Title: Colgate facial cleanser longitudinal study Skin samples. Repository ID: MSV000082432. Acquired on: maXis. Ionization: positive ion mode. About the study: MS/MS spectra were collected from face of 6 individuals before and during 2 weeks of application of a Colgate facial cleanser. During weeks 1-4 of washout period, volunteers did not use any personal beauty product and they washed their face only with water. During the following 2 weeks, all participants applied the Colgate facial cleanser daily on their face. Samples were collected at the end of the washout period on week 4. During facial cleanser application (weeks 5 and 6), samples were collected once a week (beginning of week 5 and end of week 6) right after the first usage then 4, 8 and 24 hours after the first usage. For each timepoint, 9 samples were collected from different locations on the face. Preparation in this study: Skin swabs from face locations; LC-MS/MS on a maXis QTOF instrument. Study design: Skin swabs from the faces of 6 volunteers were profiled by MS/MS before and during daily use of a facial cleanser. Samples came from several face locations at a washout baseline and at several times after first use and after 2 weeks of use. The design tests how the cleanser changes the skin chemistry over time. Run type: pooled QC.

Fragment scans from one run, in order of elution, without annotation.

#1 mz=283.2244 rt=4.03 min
99.0239 = 8.0, 103.0779 = 12.2, 109.1107 = 9.1, 151.1087 = 18.3, 152.9055 = 3.6, 161.0969 = 8.2, 163.1478 = 12.7, 225.2303 = 12.7, 240.2346 = 12.0, 249.1941 = 7.1, 259.0210 = 8.9, 259.0926 = 9.1, 262.0994 = 14.9, 263.2317 = 9.6, 281.2064 = 17.6, 283.2206 = 100.0

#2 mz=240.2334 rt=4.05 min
95.0841 = 100.0, 125.1318 = 43.1, 139.1493 = 78.9, 180.0659 = 58.7, 196.1297 = 66.1, 204.9717 = 28.4, 205.1923 = 51.4, 220.9842 = 58.7

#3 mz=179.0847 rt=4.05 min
178.0792 = 100.0, 179.0869 = 94.5

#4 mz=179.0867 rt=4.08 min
151.0997 = 37.3, 177.0728 = 100.0

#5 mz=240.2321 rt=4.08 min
109.1025 = 36.9, 125.0965 = 52.3, 139.1146 = 14.6, 158.0947 = 42.3, 181.1637 = 26.9, 195.1159 = 35.4, 218.9462 = 8.5, 223.1207 = 100.0

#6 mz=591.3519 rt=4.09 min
191.0858 = 3.2, 219.1090 = 2.3, 233.1320 = 12.7, 278.1923 = 100.0, 279.1940 = 30.2, 280.2005 = 2.3

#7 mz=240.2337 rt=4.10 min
95.0836 = 22.7, 123.1188 = 11.2, 131.0295 = 10.1, 137.1332 = 13.9, 191.0162 = 5.7, 195.1799 = 20.0, 203.0996 = 9.0, 223.1986 = 11.2, 240.2349 = 100.0

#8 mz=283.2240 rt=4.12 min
111.1140 = 50.0, 130.0013 = 72.1, 139.1098 = 62.8, 163.1465 = 100.0, 191.1144 = 61.7, 195.1010 = 39.6, 199.1667 = 50.0, 243.0043 = 76.8, 243.0271 = 55.8, 243.2342 = 41.9, 245.2398 = 53.5, 246.2263 = 77.9, 247.0119 = 58.2, 248.2431 = 77.9, 265.1400 = 61.7, 266.2058 = 46.5, 281.2083 = 38.4, 281.2445 = 64.0

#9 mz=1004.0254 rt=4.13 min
240.9887 = 5.7, 321.2006 = 11.7, 407.7227 = 8.5, 444.9313 = 3.5, 695.9471 = 6.0, 713.2400 = 13.7, 727.8358 = 9.3, 735.9449 = 8.3, 768.0324 = 8.3, 769.9011 = 13.7, 824.8149 = 12.0, 906.4064 = 12.0, 922.0432 = 6.5, 944.0026 = 100.0, 944.9849 = 31.5, 945.5057 = 5.0, 945.9891 = 15.7, 971.4313 = 7.3

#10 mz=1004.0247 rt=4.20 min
80.9481 = 8.0, 82.9453 = 21.0, 83.0208 = 16.3, 263.1419 = 10.9, 349.1692 = 9.5, 450.9861 = 6.0, 458.9935 = 10.3, 637.8746 = 11.7, 658.6326 = 7.2, 753.9786 = 6.8, 804.0722 = 3.7, 836.2885 = 7.2, 875.3286 = 7.8, 905.9604 = 3.7, 943.9893 = 100.0, 944.0668 = 14.8, 944.8884 = 7.2, 944.9875 = 8.6

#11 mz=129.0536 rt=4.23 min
82.0746 = 37.8, 129.0503 = 100.0

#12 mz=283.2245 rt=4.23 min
125.1343 = 23.1, 171.1341 = 13.7, 197.0271 = 21.6, 208.1308 = 18.4, 239.1363 = 5.0, 243.2319 = 21.9, 260.2847 = 11.4, 263.2319 = 17.8, 265.2225 = 14.6, 278.8006 = 6.4, 280.9401 = 7.0, 283.2240 = 100.0

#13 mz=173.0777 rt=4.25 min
150.0078 = 2.5, 155.0593 = 5.5, 173.0782 = 100.0

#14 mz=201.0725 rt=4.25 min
91.0373 = 23.7, 107.0871 = 46.4, 162.0085 = 25.4, 166.1139 = 25.0, 178.9718 = 17.9, 201.0754 = 100.0

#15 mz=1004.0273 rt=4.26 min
80.9494 = 11.2, 158.9987 = 5.2, 228.9040 = 6.2, 229.1267 = 5.7, 440.9552 = 5.6, 485.8221 = 6.5, 521.2796 = 7.7, 621.3417 = 5.7, 624.1407 = 10.6, 633.2899 = 7.5, 649.0446 = 3.7, 716.4080 = 5.2, 814.7832 = 6.0, 906.0676 = 4.1, 908.3743 = 5.0, 943.9929 = 100.0, 945.0151 = 8.7, 947.1182 = 4.1

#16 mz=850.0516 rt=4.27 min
165.0843 = 3.7, 228.9123 = 7.4, 245.9337 = 4.2, 277.9550 = 6.0, 279.9226 = 3.8, 319.9348 = 5.8, 453.0731 = 3.8, 453.9785 = 6.0, 564.0956 = 4.5, 581.0848 = 3.7, 584.0034 = 4.5, 655.9821 = 4.9, 675.9858 = 9.9, 677.9827 = 4.1, 808.0017 = 100.0, 809.0076 = 17.3, 810.0273 = 4.0, 850.0535 = 33.4

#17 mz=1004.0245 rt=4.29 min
88.0735 = 9.0, 429.1833 = 5.6, 452.0101 = 7.3, 472.7598 = 8.6, 539.2896 = 8.8, 626.9828 = 6.6, 644.8737 = 7.0, 728.9299 = 8.3, 730.1712 = 11.6, 793.4399 = 8.3, 822.0511 = 6.8, 847.1967 = 6.1, 899.9654 = 11.4, 918.0852 = 7.0, 943.9894 = 100.0, 944.9554 = 16.9, 945.0059 = 24.0, 945.9805 = 9.8

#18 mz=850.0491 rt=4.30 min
164.9566 = 4.4, 200.9715 = 4.4, 229.9381 = 5.3, 288.0001 = 7.1, 299.9290 = 9.4, 317.9401 = 5.6, 319.9321 = 6.2, 411.9182 = 4.7, 454.9511 = 4.4, 543.9521 = 6.4, 563.9697 = 6.5, 675.9697 = 4.4, 676.9900 = 6.5, 678.0010 = 4.6, 808.0018 = 100.0, 808.9955 = 30.4, 809.9999 = 4.7, 850.0480 = 33.9

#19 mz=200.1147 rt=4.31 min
91.0345 = 100.0, 113.9939 = 20.5, 139.1096 = 46.0, 153.9813 = 34.8, 181.1213 = 30.4, 196.0991 = 22.4

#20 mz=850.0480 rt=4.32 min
236.9572 = 4.6, 245.9398 = 7.3, 258.9680 = 4.5, 320.9112 = 4.8, 348.9892 = 4.7, 359.9424 = 5.5, 451.9359 = 5.4, 452.9455 = 4.4, 543.9759 = 5.2, 563.9642 = 4.6, 564.9518 = 4.5, 635.9724 = 6.3, 656.0012 = 6.4, 675.9943 = 7.5, 808.0022 = 100.0, 808.9993 = 13.1, 809.0290 = 8.8, 850.0556 = 23.5

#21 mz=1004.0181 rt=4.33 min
86.0550 = 8.7, 173.0681 = 8.4, 270.8859 = 9.6, 430.9189 = 4.9, 494.1105 = 5.7, 542.9195 = 7.6, 567.2812 = 8.7, 570.0892 = 7.1, 609.0236 = 11.6, 622.8625 = 5.9, 668.0591 = 9.4, 821.0584 = 5.5, 844.0425 = 8.9, 847.6954 = 6.4, 884.0865 = 6.4, 943.9940 = 100.0, 945.0033 = 23.4, 945.9924 = 7.7

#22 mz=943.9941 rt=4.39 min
247.9093 = 8.9, 295.2478 = 8.7, 322.2678 = 6.6, 334.9102 = 9.6, 360.9388 = 7.1, 430.7568 = 5.7, 557.1312 = 9.2, 661.0988 = 6.2, 689.0537 = 5.3, 694.9710 = 7.1, 728.3481 = 10.3, 792.8595 = 6.4, 804.8997 = 5.5, 807.3232 = 5.5, 877.0260 = 7.5, 882.8886 = 8.7, 903.0439 = 7.8, 943.9952 = 100.0

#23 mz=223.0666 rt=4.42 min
192.0015 = 62.6, 207.0310 = 100.0, 214.9815 = 32.8

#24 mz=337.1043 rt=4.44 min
111.1152 = 58.6, 202.0760 = 48.3, 214.9080 = 37.9, 245.2035 = 62.0, 275.1253 = 43.7, 277.2113 = 26.4, 277.2578 = 21.8, 295.1964 = 100.0, 320.2751 = 27.6, 335.1251 = 82.7, 335.1668 = 55.2

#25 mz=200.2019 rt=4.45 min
183.1034 = 7.2, 200.2024 = 100.0

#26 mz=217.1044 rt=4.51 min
158.9709 = 4.1, 181.0124 = 14.6, 217.1020 = 100.0

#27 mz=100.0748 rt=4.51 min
98.9806 = 10.9, 100.0328 = 9.1, 100.0761 = 100.0, 100.1055 = 2.5

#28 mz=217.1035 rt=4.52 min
86.0211 = 3.1, 174.0879 = 10.4, 199.1067 = 9.7, 217.1060 = 100.0

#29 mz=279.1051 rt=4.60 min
107.0673 = 26.0, 145.0925 = 11.6, 157.0490 = 17.1, 168.0882 = 29.8, 173.0406 = 100.0, 181.9200 = 22.9, 183.0981 = 13.6, 209.1305 = 20.2, 220.2078 = 18.2, 221.0764 = 20.9, 233.1215 = 15.1, 241.2344 = 16.3, 251.0741 = 19.8, 260.2181 = 26.8, 261.2433 = 82.6, 263.2351 = 27.9, 277.2480 = 12.4

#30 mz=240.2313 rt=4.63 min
97.0675 = 15.3, 109.0949 = 6.2, 125.0960 = 8.1, 140.9970 = 12.1, 142.9454 = 9.8, 181.0788 = 17.9, 192.0013 = 16.2, 223.1142 = 19.8, 240.2290 = 100.0

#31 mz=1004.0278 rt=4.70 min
86.0553 = 21.4, 157.0736 = 5.6, 305.1687 = 19.3, 322.1112 = 18.4, 418.7581 = 8.9, 431.0046 = 28.2, 484.6549 = 21.1, 488.5132 = 17.8, 555.1368 = 24.9, 671.3419 = 3.6, 681.0651 = 5.3, 712.0910 = 19.0, 807.0849 = 7.7, 856.9026 = 6.8, 909.8855 = 10.1, 922.0576 = 5.0, 943.9923 = 100.0, 944.9818 = 23.1

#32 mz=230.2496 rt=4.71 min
118.0251 = 9.9, 197.1180 = 14.1, 212.2356 = 11.4, 213.1059 = 21.5, 230.2463 = 100.0

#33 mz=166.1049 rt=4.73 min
84.9612 = 26.8, 87.0386 = 24.5, 91.0423 = 36.4, 124.0894 = 38.2, 125.0915 = 20.0, 137.0673 = 10.9, 140.8139 = 25.5, 143.9967 = 100.0, 149.0839 = 24.5, 162.0058 = 24.5

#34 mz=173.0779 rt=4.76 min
95.0442 = 12.9, 131.9312 = 10.6, 173.0762 = 100.0

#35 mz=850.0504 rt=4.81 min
225.1377 = 8.6, 226.9274 = 5.9, 239.0683 = 6.9, 319.9365 = 6.3, 329.9843 = 6.7, 431.9509 = 11.1, 543.9539 = 7.0, 563.9760 = 13.4, 566.9522 = 5.5, 583.9749 = 6.8, 655.9641 = 7.2, 675.9874 = 11.7, 676.9761 = 5.9, 695.0392 = 6.2, 765.8743 = 5.6, 807.9990 = 100.0, 808.9825 = 15.0, 850.0589 = 32.2

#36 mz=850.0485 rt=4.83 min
141.0880 = 4.7, 247.9406 = 5.4, 248.9280 = 4.2, 269.9428 = 6.0, 317.9401 = 5.8, 319.9411 = 6.8, 340.9223 = 6.2, 368.0768 = 5.6, 456.9526 = 4.4, 480.0249 = 6.2, 521.9915 = 4.7, 543.9564 = 5.8, 583.9655 = 6.7, 675.9799 = 13.1, 694.0345 = 4.5, 808.0010 = 100.0, 808.9929 = 18.1, 850.0459 = 46.4

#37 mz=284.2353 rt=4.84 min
85.0986 = 12.0, 107.0895 = 15.5, 111.1165 = 25.0, 141.0923 = 18.3, 171.1343 = 13.4, 201.0640 = 13.4, 210.1937 = 17.6, 214.1824 = 13.4, 222.1850 = 11.6, 222.9837 = 23.6, 223.1365 = 20.8, 225.0527 = 25.3, 243.0270 = 14.4, 265.2203 = 14.8, 284.2366 = 100.0

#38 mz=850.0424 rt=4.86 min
165.9448 = 5.6, 237.9805 = 4.9, 245.9381 = 6.0, 320.8990 = 4.8, 419.9955 = 6.1, 431.9417 = 6.3, 436.0009 = 6.6, 449.9494 = 7.1, 495.9690 = 5.1, 523.9488 = 5.9, 563.9677 = 8.2, 583.9714 = 7.3, 655.9751 = 6.6, 675.9771 = 11.6, 695.9781 = 4.8, 807.9998 = 100.0, 809.0021 = 13.7, 850.0527 = 45.3

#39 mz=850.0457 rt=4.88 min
308.9753 = 5.9, 319.9208 = 7.2, 338.9331 = 4.6, 348.9735 = 4.6, 359.9409 = 6.0, 389.9731 = 6.2, 411.9440 = 5.8, 523.9561 = 6.5, 543.9570 = 9.8, 563.9602 = 9.1, 675.9826 = 21.5, 765.9471 = 6.5, 807.4789 = 4.7, 807.9993 = 100.0, 809.0031 = 17.7, 809.0518 = 10.3, 810.0184 = 6.1, 850.0452 = 40.4

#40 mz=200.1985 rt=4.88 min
125.0924 = 31.1, 171.9833 = 18.9, 181.1548 = 21.4, 182.1175 = 17.9, 200.1995 = 100.0

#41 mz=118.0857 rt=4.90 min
117.1143 = 30.5, 118.0495 = 13.5, 118.0894 = 100.0

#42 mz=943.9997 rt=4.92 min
193.0898 = 8.4, 345.9654 = 6.5, 417.1964 = 4.6, 447.3233 = 6.9, 452.9171 = 5.0, 620.8868 = 2.3, 672.9860 = 5.4, 703.0371 = 4.4, 784.8796 = 5.0, 789.0670 = 3.9, 795.1842 = 5.3, 866.0479 = 3.4, 884.4777 = 4.1, 887.0508 = 5.0, 907.8149 = 7.2, 909.9702 = 3.8, 924.0391 = 8.7, 943.9958 = 100.0

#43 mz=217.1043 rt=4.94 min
118.0793 = 13.8, 158.1109 = 3.5, 174.9544 = 21.4, 199.1640 = 13.8, 201.1039 = 14.6, 217.1053 = 100.0

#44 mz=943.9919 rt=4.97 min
173.0805 = 9.0, 240.9170 = 10.6, 336.1116 = 14.0, 337.1150 = 25.4, 340.2288 = 13.6, 444.9831 = 10.1, 567.1770 = 5.6, 609.1063 = 5.6, 632.0446 = 6.8, 685.7683 = 6.7, 798.2688 = 5.5, 816.7277 = 5.8, 821.3288 = 7.0, 831.0660 = 6.3, 859.3785 = 5.8, 921.0323 = 6.8, 925.0331 = 6.7, 943.9949 = 100.0

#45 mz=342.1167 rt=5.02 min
197.0472 = 4.6, 212.1063 = 20.0, 213.1099 = 7.5, 250.0591 = 7.7, 258.0765 = 5.7, 260.0284 = 4.6, 268.0959 = 100.0, 269.1003 = 12.7, 286.0995 = 11.6, 296.0410 = 5.7, 298.0700 = 6.1, 314.0355 = 5.8, 314.0576 = 7.2, 332.0535 = 7.4, 333.1174 = 4.7, 334.0908 = 7.9, 340.0556 = 5.9, 342.1119 = 13.5

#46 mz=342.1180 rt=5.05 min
127.1130 = 19.7, 212.1096 = 13.0, 241.0690 = 27.9, 242.1193 = 17.1, 253.0726 = 17.1, 268.0923 = 100.0, 268.1866 = 7.1, 270.0980 = 10.8, 276.0874 = 24.9, 280.0609 = 30.5, 299.0846 = 20.1, 313.2290 = 12.3, 316.0699 = 8.2, 324.0517 = 14.1, 324.2278 = 18.6, 326.0191 = 16.7, 340.0472 = 8.2, 342.1191 = 14.1

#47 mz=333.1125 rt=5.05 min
95.0902 = 7.8, 184.1234 = 9.4, 212.1058 = 20.3, 222.0176 = 8.8, 250.0563 = 11.3, 252.0664 = 9.0, 268.0957 = 100.0, 269.0981 = 24.2, 279.1320 = 7.6, 280.0608 = 19.7, 298.0729 = 7.7, 308.0916 = 8.3, 313.2452 = 8.8, 314.0844 = 6.8, 316.0847 = 37.7, 317.0891 = 10.9, 328.1010 = 16.6, 333.1173 = 17.9

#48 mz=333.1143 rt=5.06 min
149.0607 = 86.8, 184.1021 = 60.5, 212.1049 = 56.6, 221.1206 = 64.4, 223.0967 = 76.3, 232.8764 = 44.7, 248.0283 = 55.3, 250.0524 = 76.3, 268.0837 = 68.4, 269.1079 = 71.1, 275.1975 = 73.7, 280.0659 = 57.9, 286.0275 = 97.3, 288.0849 = 65.8, 288.8753 = 93.4, 308.0935 = 100.0, 331.1846 = 57.9, 331.2133 = 69.7

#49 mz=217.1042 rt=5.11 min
89.0570 = 14.2, 158.0450 = 13.0, 217.1063 = 100.0

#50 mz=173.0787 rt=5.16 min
90.0570 = 11.4, 173.0773 = 100.0

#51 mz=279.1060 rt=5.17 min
95.0837 = 8.9, 100.0069 = 30.1, 149.0196 = 22.9, 155.0930 = 22.5, 173.0431 = 100.0, 179.1035 = 8.1, 195.1009 = 16.5, 203.0834 = 20.3, 238.9360 = 29.7, 261.2454 = 34.3, 262.2439 = 24.6, 274.1315 = 19.5

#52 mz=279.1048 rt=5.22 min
99.0071 = 20.5, 105.0702 = 18.8, 107.0725 = 43.7, 114.0616 = 9.8, 125.1298 = 16.8, 149.0194 = 31.8, 173.0420 = 100.0, 191.0888 = 16.8, 197.1922 = 12.4, 218.1077 = 12.7, 219.0051 = 21.1, 233.1351 = 19.7, 277.2387 = 16.2

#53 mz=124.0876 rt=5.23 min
123.0535 = 29.3, 123.0767 = 24.7, 123.9664 = 31.6, 124.0379 = 27.4, 124.0894 = 100.0

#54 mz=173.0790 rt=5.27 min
112.0710 = 1.7, 130.9647 = 6.4, 141.9602 = 7.4, 154.0812 = 10.0, 156.1134 = 10.0, 173.0760 = 100.0

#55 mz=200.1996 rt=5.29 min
91.0416 = 15.9, 163.1506 = 100.0, 181.1538 = 71.0

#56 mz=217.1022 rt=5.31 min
189.1137 = 84.3, 193.0067 = 66.7, 200.1930 = 100.0

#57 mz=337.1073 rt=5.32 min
175.0424 = 85.9, 213.1244 = 100.0, 239.0190 = 43.6, 253.1215 = 93.6, 257.2463 = 82.0, 309.0996 = 52.5, 313.2058 = 51.3, 321.0101 = 23.1, 335.1865 = 74.3

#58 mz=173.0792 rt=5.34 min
90.9781 = 11.4, 114.9721 = 7.8, 131.9259 = 6.2, 148.9787 = 9.4, 149.0119 = 12.5, 149.9379 = 8.9, 154.0341 = 8.3, 173.0764 = 100.0

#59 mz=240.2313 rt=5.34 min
81.0658 = 5.9, 109.1076 = 12.5, 163.1544 = 5.4, 181.0885 = 5.8, 200.2010 = 5.7, 206.0474 = 2.2, 223.1181 = 3.7, 240.2342 = 100.0

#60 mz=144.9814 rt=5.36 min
121.9650 = 100.0, 144.9789 = 81.6

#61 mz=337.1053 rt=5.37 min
101.0613 = 19.2, 173.0394 = 16.2, 177.8703 = 3.0, 219.2109 = 10.5, 237.1860 = 15.9, 277.2184 = 18.4, 295.1597 = 18.4, 298.3202 = 13.2, 331.2128 = 14.6, 337.1075 = 100.0

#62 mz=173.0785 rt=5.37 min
113.0665 = 22.5, 126.9276 = 100.0, 155.0263 = 80.0

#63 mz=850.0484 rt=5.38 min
230.9131 = 3.8, 237.9651 = 4.4, 265.0208 = 3.0, 297.9342 = 3.2, 328.9750 = 4.6, 359.9576 = 3.3, 411.9435 = 5.8, 416.9300 = 3.5, 426.6852 = 4.6, 471.9728 = 5.1, 543.9586 = 3.1, 544.9446 = 3.8, 563.9722 = 8.3, 655.9875 = 7.2, 675.9779 = 12.6, 808.0029 = 100.0, 809.0077 = 16.6, 850.0533 = 36.5

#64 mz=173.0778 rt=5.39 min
99.0041 = 9.7, 173.0767 = 100.0

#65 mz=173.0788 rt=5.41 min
114.0922 = 9.1, 173.0754 = 100.0

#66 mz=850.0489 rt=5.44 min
142.9454 = 4.1, 175.9827 = 3.6, 237.9398 = 6.3, 247.9384 = 4.3, 285.8214 = 3.9, 297.9305 = 4.2, 317.9332 = 3.4, 432.9448 = 4.6, 523.9526 = 5.7, 563.9494 = 3.9, 583.9603 = 3.8, 675.9695 = 7.8, 752.8047 = 4.3, 766.1973 = 4.5, 808.0043 = 100.0, 809.0036 = 13.7, 848.4249 = 3.5, 850.0490 = 48.6

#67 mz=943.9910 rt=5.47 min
250.8026 = 9.2, 260.9317 = 10.6, 625.0536 = 9.5, 686.3679 = 2.6, 851.0624 = 8.0, 900.8444 = 8.3, 904.4904 = 12.1, 911.8746 = 8.7, 920.9152 = 12.1, 944.0002 = 100.0

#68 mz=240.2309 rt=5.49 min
95.0856 = 6.4, 140.9571 = 8.4, 157.1224 = 6.1, 183.1825 = 5.7, 200.2028 = 7.4, 222.1097 = 4.4, 223.1281 = 10.3, 223.1626 = 4.5, 223.1958 = 3.6, 231.0960 = 7.8, 235.0875 = 10.9, 240.2283 = 100.0

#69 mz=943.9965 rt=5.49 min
433.4625 = 4.2, 535.0205 = 10.0, 539.0276 = 4.2, 550.8713 = 5.7, 585.7329 = 4.0, 621.1181 = 7.0, 745.9738 = 3.3, 941.5885 = 2.1, 943.9976 = 100.0

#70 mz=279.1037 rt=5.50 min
107.0709 = 52.2, 121.0950 = 7.6, 149.0203 = 20.2, 155.0676 = 16.6, 173.0443 = 100.0, 178.0190 = 16.9, 178.0888 = 4.8, 188.0672 = 18.1, 203.0932 = 19.0, 233.1301 = 8.5, 248.9854 = 6.9, 251.0686 = 11.2, 261.2412 = 15.4, 263.2409 = 7.6, 277.2066 = 3.9

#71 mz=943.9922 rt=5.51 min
339.2146 = 5.3, 429.0558 = 4.9, 523.1824 = 2.5, 580.2099 = 2.6, 625.3552 = 7.2, 642.1544 = 3.3, 845.0442 = 2.4, 874.6680 = 2.7, 879.6428 = 2.2, 943.9944 = 100.0

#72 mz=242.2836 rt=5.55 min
159.1363 = 6.5, 183.1729 = 15.2, 207.1346 = 8.6, 223.2002 = 3.8, 226.1864 = 13.0, 242.2868 = 100.0

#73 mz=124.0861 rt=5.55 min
84.9590 = 13.0, 124.0859 = 100.0

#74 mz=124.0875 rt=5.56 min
123.0561 = 10.1, 123.0803 = 9.2, 123.9637 = 12.7, 124.0874 = 100.0
